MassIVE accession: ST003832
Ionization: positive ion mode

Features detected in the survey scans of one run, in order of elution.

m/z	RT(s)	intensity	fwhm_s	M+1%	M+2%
167.034	512	5.7e4	19	-	-
499.056	513	4.8e5	12	-	-
497.059	513	4.6e5	12	-	-
179.041	513	4.3e5	10	-	-
707.075	513	4.1e5	12	-	-
501.053	513	4.1e5	10	-	-
285.046	513	4.0e5	12	-	-
314.084	513	3.3e5	9	-	-
129.018	513	3.2e5	10	-	-
278.087	513	3.2e5	29	-	-
393.050	513	2.7e5	10	-	-
442.059	513	2.6e5	10	-	-
283.049	513	2.4e5	10	-	-
329.006	513	2.2e5	12	-	-
258.044	513	2.2e5	9	-	-
84.044	513	2.2e5	16	-	-
277.102	513	2.0e5	28	-	-
111.008	513	1.8e5	10	-	-
660.062	513	1.8e5	10	-	-
264.088	513	1.7e5	13	-	-
213.048	513	1.6e5	12	-	-
329.118	513	1.6e5	10	-	-
228.090	513	1.5e5	13	-	-
656.069	513	1.4e5	7	-	-
398.092	513	1.4e5	10	-	-
495.063	513	1.3e5	10	-	-
307.065	513	1.3e5	12	-	-
389.056	513	1.3e5	12	-	-
350.101	513	1.2e5	10	-	-
359.038	513	1.1e5	12	-	-
200.055	513	1.0e5	19	-	-
409.113	513	1.0e5	25	-	-
236.076	513	1.0e5	21	-	-
381.094	513	9.9e4	12	-	-
219.061	513	9.6e4	10	-	-
251.095	513	8.3e4	29	-	-
194.066	513	7.2e4	12	-	-
79.672	513	6.8e4	7	-	-
248.040	515	4.7e5	9	-	-
410.109	515	4.4e5	13	-	-
391.053	515	3.1e5	12	-	-
275.135	515	2.8e5	16	-	-
382.134	515	2.4e5	12	-	-
613.152	515	2.0e5	10	-	-
503.050	515	2.0e5	12	-	-
658.066	515	1.7e5	9	-	-
113.035	515	1.7e5	9	-	-
284.294	515	1.6e5	16	-	-
270.022	515	1.5e5	9	-	-
127.080	515	1.5e5	7	-	-
144.066	515	1.5e5	22	-	-
662.060	515	1.5e5	10	-	-
552.060	515	1.4e5	9	-	-
181.038	515	1.3e5	12	-	-
232.093	515	1.3e5	35	-	-
342.102	515	1.3e5	13	-	-
82.052	515	1.2e5	12	-	-
317.182	515	1.1e5	7	-	-
159.040	515	1.1e5	10	-	-
327.008	515	8.9e4	59	-	-
313.175	515	6.7e4	34	-	-
89.055	515	5.5e4	10	-	-
270.148	516	4.4e5	43	-	-
180.087	516	4.2e5	35	-	-
194.085	516	3.5e5	31	-	-
311.108	516	3.5e5	10	-	-
149.023	516	3.4e5	179	-	-
143.045	516	3.1e5	38	-	-
157.074	516	2.9e5	13	-	-
162.076	516	2.8e5	25	-	-
375.198	516	2.8e5	12	-	-
310.124	516	2.5e5	10	-	-
117.114	516	2.3e5	16	-	-
316.118	516	2.1e5	7	-	-
167.092	516	1.8e5	10	-	-
327.103	516	1.8e5	13	-	-
218.114	516	1.8e5	16	-	-
328.114	516	1.8e5	12	-	-
367.097	516	1.7e5	10	-	-
405.136	516	1.4e5	12	-	-
315.134	516	1.3e5	6	-	-
332.113	516	1.1e5	9	-	-
161.092	516	1.1e5	10	-	-
194.102	516	1.1e5	18	-	-
212.177	516	8.7e4	15	-	-
121.063	516	7.3e4	9	-	-
112.087	516	5.7e4	9	-	-
114.055	517	5.2e5	16	-	-
167.045	517	4.0e5	19	-	-
410.073	517	3.0e5	18	-	-
349.117	517	3.0e5	27	-	-
187.071	517	1.7e5	22	-	-
117.076	517	1.4e5	9	-	-
237.108	517	1.3e5	25	-	-
378.115	517	1.1e5	7	-	-
376.175	517	1.1e5	12	-	-
186.059	517	9.9e4	21	-	-
144.048	517	9.9e4	18	-	-
129.139	517	6.2e4	27	-	-
322.124	520	4.0e5	12	-	-
88.112	520	1.7e5	18	-	-
304.114	520	1.4e5	13	-	-
247.973	520	9.5e4	12	-	-
323.109	520	9.4e4	21	-	-
203.056	520	7.9e4	15	-	-
205.071	522	1.1e5	12	-	-
247.030	522	8.6e4	10	-	-
170.129	522	8.5e4	12	-	-
111.019	522	8.4e4	12	-	-
204.064	522	7.5e4	16	-	-
241.022	522	6.1e4	16	-	-
343.153	523	3.1e5	13	-	-
135.096	523	2.9e5	10	-	-
71.073	523	1.7e5	15	-	-
316.162	523	1.1e5	13	-	-
249.119	523	1.1e5	16	-	-
409.077	523	1.1e5	15	-	-
239.149	523	9.8e4	30	-	-
313.143	523	9.2e4	21	-	-
165.051	523	9.1e4	16	-	-
159.186	523	8.3e4	21	-	-
370.197	523	7.8e4	13	-	-
226.122	523	6.0e4	18	-	-
135.073	523	5.9e4	9	-	-
280.136	523	5.2e4	21	-	-
133.074	523	5.1e4	12	-	-
371.315	523	4.5e4	24	-	-
380.112	525	5.1e5	15	19	-
259.107	525	5.0e5	18	-	-
292.102	525	3.3e5	19	21	-
402.132	525	2.9e5	16	28	-
86.096	525	1.9e5	15	-	-
401.136	525	1.1e5	9	-	-
515.213	525	9.9e4	9	-	-
166.062	525	7.2e4	12	-	-
230.186	525	6.7e4	18	-	-
216.087	525	5.5e4	16	-	-
124.040	525	4.7e4	19	-	-
70.065	525	4.5e4	13	-	-
200.041	525	4.4e4	7	-	-
332.095	526	3.9e5	19	13	-
176.092	526	2.3e5	13	-	-
122.071	526	1.4e5	24	-	-
460.110	526	9.3e4	28	-	-
181.008	526	9.3e4	13	-	-
257.671	526	6.4e4	15	-	-
71.072	526	5.7e4	19	-	-
120.044	526	5.5e4	12	-	-
336.087	528	4.4e5	16	-	-
294.108	528	2.8e5	13	-	-
175.073	528	2.6e5	15	-	-
405.209	528	1.7e5	15	-	-
296.065	528	1.4e5	15	-	-
284.106	528	1.1e5	15	-	-
165.081	528	9.8e4	7	-	-
420.318	528	9.3e4	73	-	-
165.096	528	7.7e4	19	-	-
362.083	528	6.8e4	10	-	-
93.059	528	6.5e4	13	-	-
441.408	528	6.2e4	10	-	-
190.050	528	5.5e4	27	-	-
424.114	528	5.3e4	10	-	-
440.915	528	4.9e4	10	-	-
499.216	529	1.8e5	15	-	-
111.055	529	7.9e4	28	-	-
312.119	529	7.4e4	10	-	-
361.087	529	7.1e4	15	-	-
461.358	529	6.7e4	24	-	-
110.289	529	5.1e4	10	-	-
93.021	529	4.3e4	7	-	-
119.045	531	1.9e5	15	-	-
230.096	531	1.1e5	15	-	-
176.080	531	6.7e4	16	-	-
120.044	531	5.8e4	9	-	-
314.108	531	5.4e4	15	-	-
277.199	531	4.9e4	13	-	-
285.104	532	1.4e5	7	-	-
463.145	532	7.2e4	12	-	-
366.139	532	7.0e4	15	-	-
224.076	532	5.7e4	10	-	-
189.051	532	5.2e4	9	-	-
177.160	532	5.1e4	21	-	-
688.113	534	2.4e5	15	-	-
296.097	534	2.1e5	12	-	-
214.032	534	2.0e5	12	-	-
309.129	534	1.1e5	12	-	-
710.095	534	7.0e4	10	-	-
198.124	534	5.6e4	12	-	-
194.102	534	5.5e4	15	-	-
84.044	535	4.9e5	4	-	-
232.043	535	4.6e5	12	-	-
211.019	535	9.0e4	7	-	-
74.014	535	6.6e4	10	-	-
277.102	535	6.2e4	6	-	-
232.093	535	5.9e4	16	-	-
488.235	535	4.4e4	9	-	-
329.145	537	4.4e5	18	15	-
177.051	537	2.2e5	10	-	-
154.100	537	1.3e5	6	-	-
237.108	537	1.3e5	13	-	-
255.008	537	9.1e4	10	-	-
427.100	537	6.7e4	22	-	-
295.113	537	6.6e4	13	-	-
75.055	537	6.1e4	30	-	-
251.051	537	4.5e4	10	-	-
367.149	538	1.1e5	12	-	-
176.139	538	8.9e4	13	-	-
220.075	538	6.4e4	9	-	-
174.998	538	6.1e4	10	-	-
236.998	538	4.8e4	13	-	-
154.100	540	1.8e5	9	-	-
164.067	540	1.6e5	27	-	-
178.159	541	1.0e5	24	-	-
151.097	541	5.4e4	13	-	-
191.040	543	3.0e5	10	-	-
337.096	543	7.9e4	7	-	-
377.202	543	6.7e4	9	-	-
370.051	544	3.1e5	12	-	-
205.129	544	3.0e5	12	-	-
323.094	546	5.2e5	23	-	-
151.048	546	3.2e5	10	-	-
358.163	546	2.8e5	12	-	-
146.165	546	2.5e5	29	-	-
315.114	546	2.2e5	7	-	-
228.090	546	1.4e5	6	-	-
315.127	546	1.0e5	7	-	-
130.041	547	4.7e5	10	-	-
686.096	547	3.2e5	15	-	-
152.032	547	2.8e5	9	-	-
345.077	547	2.2e5	10	-	-
768.120	547	1.7e5	18	-	-
72.081	547	8.7e4	19	-	-
477.163	548	3.1e5	9	-	-
75.031	548	1.8e5	9	-	-
85.052	550	4.9e5	12	-	-
114.091	550	4.6e5	23	-	-
122.096	551	4.2e5	108	-	-
134.118	551	4.1e5	26	-	-
73.790	551	2.8e5	16	-	-
374.130	551	2.1e5	16	-	-
112.039	551	1.7e5	19	-	-
82.065	551	8.3e4	12	-	-
115.050	553	2.0e5	54	-	-
279.159	553	1.4e5	10	-	-
73.028	553	1.0e5	34	-	-
123.055	554	4.5e5	15	-	-
130.059	554	4.0e5	16	-	-
278.087	554	3.1e5	23	-	-
102.074	554	2.9e5	13	-	-
410.073	554	2.6e5	22	-	-
73.789	554	1.7e5	18	-	-
266.087	554	1.6e5	19	-	-
163.072	554	1.4e5	23	-	-
113.023	554	1.4e5	9	-	-
320.090	554	1.1e5	28	-	-
155.043	556	1.8e5	10	-	-
156.029	556	1.4e5	17	-	-
243.097	556	1.2e5	13	-	-
399.033	556	1.1e5	16	-	-
159.040	557	3.6e5	13	-	-
147.091	557	2.2e5	12	-	-
130.062	557	2.0e5	26	-	-
88.059	557	1.5e5	12	-	-
319.063	557	1.0e5	13	-	-
492.114	559	2.8e5	13	-	-
85.028	559	2.3e5	16	-	-
190.035	559	1.9e5	15	-	-
380.088	559	1.4e5	16	-	-
523.571	559	1.4e5	10	-	-
178.123	559	1.2e5	15	-	-
349.117	559	1.0e5	9	-	-
157.061	560	4.1e5	15	-	-
395.027	560	3.1e5	16	-	-
588.086	560	1.8e5	15	-	-
365.105	560	1.2e5	13	-	-
296.097	560	1.1e5	20	-	-
251.185	560	8.8e4	19	-	-
288.118	560	8.0e4	7	-	-
570.075	562	1.5e5	12	-	-
483.109	562	1.3e5	7	-	-
220.081	562	1.3e5	10	-	-
197.056	562	1.2e5	9	-	-
248.076	562	1.1e5	12	-	-
293.084	562	9.8e4	13	-	-
70.029	562	9.0e4	9	-	-
128.034	562	8.8e4	13	-	-
394.078	563	4.8e5	25	-	-
86.060	563	4.3e5	17	-	-
144.982	563	4.0e5	32	-	-
473.119	563	3.7e5	13	25	-
272.043	563	2.7e5	19	-	-
218.066	563	2.5e5	15	-	-
228.090	563	2.3e5	22	-	-
225.072	563	2.3e5	13	-	-
268.102	563	2.2e5	23	-	-
245.065	563	2.1e5	15	-	-
385.043	563	2.1e5	15	-	-
417.069	563	2.0e5	22	-	-
323.144	563	1.5e5	13	-	-
566.060	563	1.4e5	15	-	-
146.045	563	1.4e5	15	-	-
306.081	563	1.3e5	9	-	-
389.011	563	1.3e5	13	-	-
393.082	563	1.2e5	20	-	-
292.972	563	1.0e5	9	-	-
226.180	563	9.4e4	9	-	-
256.263	563	9.3e4	10	-	-
172.152	563	7.7e4	9	-	-
435.020	564	5.1e5	19	18	-
232.043	564	4.7e5	20	-	-
159.029	564	3.5e5	17	-	-
113.023	564	2.9e5	7	-	-
738.133	564	2.5e5	13	27	-
231.097	564	2.4e5	20	-	-
173.056	564	2.0e5	17	-	-
408.093	564	1.9e5	17	-	-
554.115	564	1.8e5	10	-	-
209.077	564	1.8e5	17	-	-
176.055	564	1.5e5	13	-	-
562.101	564	1.2e5	13	-	-
105.074	564	1.2e5	15	-	-
351.055	564	1.1e5	16	-	-
461.016	566	2.5e5	12	-	-
413.037	566	2.4e5	17	-	-
321.092	566	1.9e5	9	-	-
370.097	566	1.5e5	15	-	-
456.061	566	1.0e5	13	-	-
203.036	566	7.8e4	10	-	-
144.066	567	5.3e5	7	-	-
293.097	567	4.2e5	17	-	-
742.093	567	3.7e5	15	-	-
385.054	567	3.4e5	9	-	-
666.132	567	3.4e5	12	-	-
431.059	567	3.2e5	9	-	-
567.054	567	3.2e5	25	-	-
263.087	567	3.0e5	9	-	-
240.047	567	2.4e5	9	-	-
101.060	567	2.0e5	17	-	-
230.027	567	2.0e5	17	-	-
276.071	567	1.8e5	15	-	-
214.995	567	1.5e5	12	-	-
208.045	567	1.5e5	17	-	-
165.114	567	1.5e5	16	-	-
456.115	567	1.4e5	13	-	-
97.028	567	1.4e5	25	-	-
379.102	567	1.4e5	10	-	-
366.083	567	1.3e5	15	-	-
143.045	567	7.4e4	10	-	-
284.028	569	3.9e5	20	-	-
368.098	569	3.9e5	12	-	-
372.044	569	3.7e5	12	47	-
368.049	569	3.1e5	6	-	-
210.097	569	2.7e5	10	-	-
339.103	569	2.7e5	12	-	-
426.104	569	2.7e5	22	-	-
213.048	569	2.5e5	16	-	-
85.028	569	2.4e5	10	-	-
398.016	569	2.4e5	16	-	-
276.040	569	2.3e5	10	-	-
375.053	569	2.3e5	19	-	-
744.092	569	2.0e5	15	-	-
217.082	569	1.7e5	10	-	-
312.092	569	1.7e5	19	-	-
364.557	569	1.6e5	10	-	-
111.008	569	1.6e5	12	-	-
391.098	569	1.2e5	10	-	-
200.076	569	1.1e5	10	-	-
438.104	569	1.1e5	13	-	-
181.083	569	1.0e5	10	-	-
395.094	569	9.8e4	13	-	-
252.071	570	3.8e5	9	-	-
206.066	570	3.7e5	15	-	-
134.045	570	3.1e5	9	-	-
294.082	570	2.3e5	12	-	-
559.058	570	2.3e5	15	-	-
88.112	570	2.3e5	15	-	-
117.066	570	1.6e5	10	-	-
301.053	570	1.1e5	7	-	-
96.044	570	9.4e4	13	-	-
74.060	570	8.7e4	16	-	-
74.096	570	8.1e4	12	-	-
208.093	570	7.2e4	9	-	-
436.089	572	5.2e5	9	-	-
291.064	572	3.5e5	10	-	-
77.021	572	3.5e5	12	-	-
92.046	572	3.5e5	7	-	-
142.032	572	3.0e5	12	-	-
298.097	572	3.0e5	10	-	-
245.059	572	2.7e5	10	-	-
109.054	572	1.9e5	6	-	-
234.077	572	1.4e5	12	-	-
160.060	572	1.4e5	15	-	-
391.018	572	1.3e5	22	-	-
116.016	572	1.3e5	9	-	-
419.109	572	1.0e5	22	-	-
126.055	572	1.0e5	10	-	-
114.055	572	9.9e4	15	-	-
250.092	573	4.6e5	17	-	-
668.140	573	3.7e5	9	-	-
281.061	573	3.2e5	35	-	-
